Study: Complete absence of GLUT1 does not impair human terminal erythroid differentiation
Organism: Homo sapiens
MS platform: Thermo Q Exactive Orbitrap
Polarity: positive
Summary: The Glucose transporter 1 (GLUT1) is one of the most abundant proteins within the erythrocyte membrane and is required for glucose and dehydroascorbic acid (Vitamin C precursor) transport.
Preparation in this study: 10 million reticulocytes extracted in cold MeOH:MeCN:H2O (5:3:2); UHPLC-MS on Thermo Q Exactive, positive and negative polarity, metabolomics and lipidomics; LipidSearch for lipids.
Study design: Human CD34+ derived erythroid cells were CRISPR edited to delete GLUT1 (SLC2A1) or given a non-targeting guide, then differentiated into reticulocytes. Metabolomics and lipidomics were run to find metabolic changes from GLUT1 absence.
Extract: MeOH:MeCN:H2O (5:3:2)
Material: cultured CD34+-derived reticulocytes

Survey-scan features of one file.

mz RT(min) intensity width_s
402.212 1.70 2.8e5 1
271.845 1.70 2.5e5 1
231.170 1.70 2.4e5 1
146.060 1.70 1.0e5 1
176.074 1.70 9.5e4 2
200.092 1.70 7.3e4 3
132.102 1.70 5.5e4 5
144.081 1.70 4.9e4 2
111.045 1.70 4.5e4 4
182.081 1.70 2.3e4 5
305.157 1.70 2.0e5 2
364.187 1.70 1.4e5 2
342.239 1.70 1.1e5 1
131.974 1.70 7.2e4 54
99.014 1.70 4.4e4 8
158.097 1.70 4.2e4 1
90.009 1.70 3.2e4 6
171.993 1.70 2.5e4 46
715.060 1.71 2.7e5 1
714.393 1.71 2.3e5 1
140.071 1.71 1.4e5 2
715.144 1.71 1.4e5 1
195.077 1.71 8.9e4 2
612.767 1.71 8.6e4 1
389.256 1.71 5.9e4 3
183.099 1.71 4.9e4 2
151.024 1.71 4.6e4 3
88.005 1.71 4.2e4 23
110.061 1.71 4.1e4 3
139.075 1.71 2.3e4 4
97.065 1.72 1.3e5 2
99.081 1.72 1.2e5 3
152.071 1.72 9.6e4 3
415.254 1.72 9.4e4 1
225.110 1.72 7.7e4 3
143.107 1.72 5.8e4 2
168.066 1.72 4.8e4 2
228.087 1.73 1.5e5 2
210.076 1.73 1.2e5 2
160.043 1.73 9.5e4 2
